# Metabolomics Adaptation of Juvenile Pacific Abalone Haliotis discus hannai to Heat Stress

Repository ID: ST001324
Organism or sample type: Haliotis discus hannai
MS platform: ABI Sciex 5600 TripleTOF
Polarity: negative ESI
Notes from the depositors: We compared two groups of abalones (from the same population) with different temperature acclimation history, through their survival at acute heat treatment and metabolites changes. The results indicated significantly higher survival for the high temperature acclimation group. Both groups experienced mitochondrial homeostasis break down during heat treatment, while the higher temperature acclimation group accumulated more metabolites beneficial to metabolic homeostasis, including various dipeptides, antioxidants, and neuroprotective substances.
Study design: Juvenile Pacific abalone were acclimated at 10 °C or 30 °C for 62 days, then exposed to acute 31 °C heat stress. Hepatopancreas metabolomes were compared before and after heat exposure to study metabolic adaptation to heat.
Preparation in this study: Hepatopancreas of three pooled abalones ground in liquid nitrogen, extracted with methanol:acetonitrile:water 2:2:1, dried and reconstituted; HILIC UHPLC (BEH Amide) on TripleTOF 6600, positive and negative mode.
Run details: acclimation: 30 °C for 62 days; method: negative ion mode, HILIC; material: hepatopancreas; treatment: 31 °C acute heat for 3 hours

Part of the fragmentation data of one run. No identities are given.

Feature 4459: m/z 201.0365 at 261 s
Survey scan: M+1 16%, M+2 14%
- (59.0128 100%)
- (113.0406 4%)

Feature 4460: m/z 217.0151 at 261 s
- (59.0139 100%)
- (156.9812 9%)
- (173.0132 4%)

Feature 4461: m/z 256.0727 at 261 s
- (41.9953 29%)
- (45.0015 29%)
- (59.0150 100%)
- (74.0239 29%)
- (78.9642 29%)
- (86.0118 33%)
- (88.0385 33%)
- (100.0398 33%)
- (116.9846 33%)
- (119.0348 33%)
- (129.1007 67%)
- (156.9847 33%)
- (220.1490 33%)
- (228.9467 33%)

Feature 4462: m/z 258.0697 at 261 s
- (44.0162 50%)
- (58.0302 43%)
- (59.0150 100%)
- (61.9868 43%)
- (74.0009 43%)
- (79.9639 43%)
- (83.0262 43%)
- (86.0600 43%)
- (98.0288 43%)
- (100.0398 43%)
- (102.0514 43%)
- (102.9819 43%)
- (112.0090 43%)
- (151.9893 50%)

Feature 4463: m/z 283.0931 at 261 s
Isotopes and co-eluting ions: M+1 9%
- (61.9879 100%)

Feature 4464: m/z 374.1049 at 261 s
- (61.9879 10%)
- (78.9580 11%)
- (152.9941 100%)

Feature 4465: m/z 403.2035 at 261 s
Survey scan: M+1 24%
- (41.9998 33%)
- (59.0182 33%)
- (61.9879 67%)
- (104.0385 33%)
- (152.9941 100%)
- (167.0451 100%)
- (184.0737 67%)
- (199.1050 67%)
- (244.1259 67%)
- (323.1296 67%)
- (324.1206 67%)
- (338.1437 100%)
- (355.1626 100%)
- (367.1588 67%)

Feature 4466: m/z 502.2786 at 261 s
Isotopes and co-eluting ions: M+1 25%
- (61.9923 11%)
- (128.0331 16%)
- (144.0787 16%)
- (152.9889 5%)
- (171.0079 11%)
- (186.1291 5%)
- (202.0925 5%)
- (217.0014 5%)
- (281.1265 5%)
- (322.0493 5%)
- (322.9680 5%)
- (330.1496 5%)
- (458.2231 100%)
- (484.2330 11%)

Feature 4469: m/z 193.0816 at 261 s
- (59.0128 86%)
- (69.0387 100%)
- (71.0499 86%)
- (72.9962 86%)
- (75.0114 86%)
- (79.9576 86%)
- (80.9243 86%)
- (86.0248 86%)
- (124.0073 86%)
- (151.0155 86%)

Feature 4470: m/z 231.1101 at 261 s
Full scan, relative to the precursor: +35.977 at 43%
- (41.0058 50%)
- (42.0008 100%)
- (43.0224 43%)
- (54.0397 43%)
- (59.0171 100%)
- (70.0289 43%)
- (71.0202 43%)
- (73.0346 50%)
- (74.0276 43%)
- (79.9551 43%)
- (82.0279 43%)
- (116.0471 50%)
- (127.0223 50%)
- (171.1053 50%)

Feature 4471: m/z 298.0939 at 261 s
- (41.9962 29%)
- (61.9890 33%)
- (72.9914 29%)
- (74.9919 29%)
- (102.0272 29%)
- (109.0836 29%)
- (111.0281 29%)
- (112.0120 29%)
- (114.0574 29%)
- (115.0170 29%)
- (120.0319 29%)
- (124.0058 33%)
- (153.9917 33%)
- (166.0332 100%)

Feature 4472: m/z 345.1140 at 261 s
- (59.0214 3%)
- (79.9564 14%)
- (89.0276 3%)
- (106.9788 3%)
- (122.9735 14%)
- (124.0073 100%)
